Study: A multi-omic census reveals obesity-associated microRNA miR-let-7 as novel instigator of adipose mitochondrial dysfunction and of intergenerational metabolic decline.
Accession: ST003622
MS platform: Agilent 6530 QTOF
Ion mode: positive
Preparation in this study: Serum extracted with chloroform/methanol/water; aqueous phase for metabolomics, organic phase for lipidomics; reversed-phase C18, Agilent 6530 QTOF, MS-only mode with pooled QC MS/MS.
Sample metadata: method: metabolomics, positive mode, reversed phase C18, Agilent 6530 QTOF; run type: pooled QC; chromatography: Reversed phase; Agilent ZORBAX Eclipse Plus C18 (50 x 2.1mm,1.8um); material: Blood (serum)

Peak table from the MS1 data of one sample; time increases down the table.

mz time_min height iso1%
431.9139 8.15 5.6e2 -
606.3906 8.15 4.8e2 -
427.2995 8.15 1.7e3 -
1042.7924 8.15 1.5e3 -
974.8141 8.15 1.5e3 -
941.7066 8.15 1.4e3 65
309.1333 8.15 1.3e3 -
614.4818 8.15 1.3e3 49
329.1911 8.15 1.2e3 -
1011.6751 8.15 1.1e3 69
529.8788 8.15 1.0e3 -
955.7196 8.15 9.7e2 -
337.1627 8.15 9.4e2 -
694.1373 8.15 9.2e2 -
735.9967 8.15 6.8e2 -
130.1576 8.15 6.6e2 -
678.9003 8.15 6.4e2 -
574.4106 8.15 6.2e2 -
381.1949 8.15 6.1e2 -
753.3904 8.15 5.6e2 -
515.3414 8.15 5.3e2 -
771.4873 8.16 1.3e3 -
270.9788 8.16 1.2e3 -
227.0721 8.16 1.2e3 -
457.1623 8.16 1.2e3 -
486.1918 8.16 1.1e3 -
923.8075 8.16 1.1e3 -
565.3275 8.16 1.0e3 -
637.3041 8.16 9.1e2 -
927.7218 8.16 9.0e2 74
432.2690 8.16 8.0e2 -
964.7900 8.16 7.7e2 -
256.2651 8.16 7.4e2 -
728.4635 8.16 7.3e2 -
303.1413 8.16 6.5e2 -
760.9908 8.16 6.0e2 -
353.3367 8.16 5.9e2 -
1041.7236 8.16 5.3e2 -
474.9482 8.16 4.9e2 -
386.2939 8.16 4.9e2 -
651.8663 8.16 1.9e3 -
570.4589 8.16 1.8e3 -
583.8754 8.16 1.8e3 -
719.8542 8.16 1.8e3 -
526.4302 8.16 1.7e3 -
685.4292 8.16 1.2e3 61
707.4777 8.16 1.1e3 -
551.8938 8.16 1.1e3 -
243.1337 8.16 9.9e2 -
571.4498 8.16 9.2e2 -
527.4204 8.16 8.8e2 -
991.8034 8.16 8.7e2 -
970.7407 8.16 8.5e2 -
563.3736 8.16 8.0e2 -
738.4732 8.16 7.5e2 -
577.2740 8.16 7.5e2 -
753.3768 8.16 7.1e2 -
676.4221 8.16 6.0e2 -
816.5262 8.16 5.2e2 -
693.3636 8.16 5.1e2 -
483.2485 8.16 5.0e2 -
1015.7388 8.16 4.5e2 -
349.1852 8.17 1.9e3 -
159.0237 8.17 1.6e3 -
481.2630 8.17 1.6e3 -
393.2152 8.17 1.3e3 -
787.8407 8.17 1.3e3 -
855.8254 8.17 1.2e3 -
554.3728 8.17 9.0e2 -
631.3186 8.17 7.8e2 -
438.3722 8.17 7.1e2 -
505.3242 8.17 6.1e2 -
548.3351 8.17 5.9e2 -
913.7895 8.17 5.8e2 -
741.4213 8.17 4.5e2 -
393.2950 8.18 1.8e3 -
173.0797 8.18 1.5e3 -
683.4305 8.18 1.3e3 -
772.4912 8.18 8.4e2 -
713.9809 8.18 8.0e2 -
694.4439 8.18 6.0e2 -
532.8740 8.18 1.8e3 -
488.3596 8.18 1.7e3 -
873.6226 8.18 1.5e3 51
727.4615 8.18 1.5e3 -
105.0428 8.18 1.3e3 -
716.4596 8.18 1.1e3 -
815.5108 8.18 1.1e3 -
639.4001 8.18 9.7e2 -
501.3673 8.18 8.6e2 -
717.4727 8.18 7.8e2 -
595.3724 8.18 7.4e2 -
556.8589 8.22 1.7e3 -
760.8201 8.22 1.2e3 -
903.4107 8.22 9.1e2 -
132.0038 8.22 8.7e2 -
490.8703 8.22 7.9e2 -
624.8490 8.24 1.5e3 -
692.8352 8.24 1.3e3 -
310.9125 8.28 1.8e3 -
854.8126 8.28 1.6e3 -
786.8251 8.28 1.6e3 -
922.7860 8.28 1.4e3 -
1001.7150 8.28 6.2e2 -
106.0854 8.32 1.6e3 -
172.0950 8.32 1.1e3 -
174.9371 8.32 1.1e3 -
917.4158 8.32 7.3e2 -
459.2789 8.36 1.7e3 48
331.2039 8.36 1.6e3 -
758.2210 8.36 1.2e3 75
150.1117 8.36 9.3e2 -
1015.6767 8.36 8.6e2 -
1012.6716 8.36 6.2e2 -
1006.7443 8.36 5.9e2 -
623.4549 8.40 1.4e3 -
328.3818 8.40 1.3e3 -
904.6932 8.40 8.6e2 -
482.2146 8.40 8.0e2 -
473.2680 8.44 1.9e3 -
719.4519 8.44 1.5e3 -
450.3228 8.44 1.4e3 -
941.7016 8.44 1.2e3 -
457.1595 8.44 8.8e2 -
978.7603 8.44 8.4e2 -
329.1986 8.44 7.9e2 -
579.4317 8.48 1.6e3 -
136.0565 8.48 1.2e3 -
327.1931 8.48 1.0e3 -
147.1107 8.48 9.4e2 -
896.4833 8.48 8.5e2 -
354.3312 8.48 7.9e2 -
854.5799 8.48 7.4e2 -
993.7507 8.48 7.3e2 -
663.4538 8.52 1.7e3 -
634.4527 8.52 1.2e3 -
352.3412 8.52 1.1e3 -
115.0804 8.52 8.6e2 -
104.0679 8.52 7.9e2 -
288.1783 8.52 7.9e2 -
581.9028 8.52 7.8e2 -
488.8689 8.52 7.3e2 -
449.3450 8.52 6.8e2 -
472.2966 8.52 6.6e2 -
817.6326 8.52 5.7e2 -
556.8600 8.52 5.4e2 -
294.1808 8.54 1.7e3 -
406.3030 8.54 1.2e3 -
559.8900 8.54 7.7e2 -
1000.7008 8.54 7.6e2 -
127.2402 8.54 5.2e2 -
702.4681 8.54 5.2e2 -
469.4153 8.55 1.1e3 -
328.3862 8.55 1.0e3 -
811.5737 8.55 9.7e2 -
515.8636 8.55 8.7e2 -
482.2267 8.55 8.3e2 -
460.2759 8.55 7.2e2 -
143.9594 8.55 6.7e2 -
567.8862 8.55 6.2e2 -
438.3676 8.55 6.1e2 -
535.3985 8.55 1.8e3 -
195.1251 8.55 1.7e3 -
1011.6753 8.55 1.2e3 -
392.2891 8.55 1.1e3 -
590.4223 8.55 9.9e2 -
104.9582 8.55 8.9e2 -
380.3332 8.55 8.7e2 -
179.1288 8.55 7.9e2 -
272.2582 8.55 7.9e2 -
243.1295 8.55 6.6e2 -
288.1809 8.55 6.4e2 -
357.1802 8.55 6.2e2 -
352.3355 8.56 1.5e3 -
149.1237 8.56 1.4e3 -
684.2017 8.56 7.6e2 -
537.8815 8.56 7.2e2 92
309.2234 8.56 6.5e2 -
570.4422 8.56 6.4e2 -
928.7145 8.56 6.2e2 -
502.3699 8.56 5.6e2 -
915.4149 8.56 1.4e3 -
481.2412 8.56 1.1e3 -
270.9770 8.56 1.1e3 -
397.2382 8.56 9.9e2 -
516.3671 8.56 7.5e2 -
637.3065 8.56 5.6e2 -
678.9065 8.56 4.4e2 -
678.4767 8.57 1.8e3 -
178.1227 8.57 1.7e3 -
456.3071 8.57 1.5e3 -
102.2090 8.57 1.2e3 -
332.2063 8.57 1.1e3 -
767.5276 8.57 8.7e2 -
565.3261 8.57 7.4e2 -
543.3818 8.57 7.1e2 -
151.0966 8.57 6.9e2 -
136.1070 8.57 5.8e2 -
748.4266 8.57 5.8e2 -
938.7641 8.57 5.5e2 -
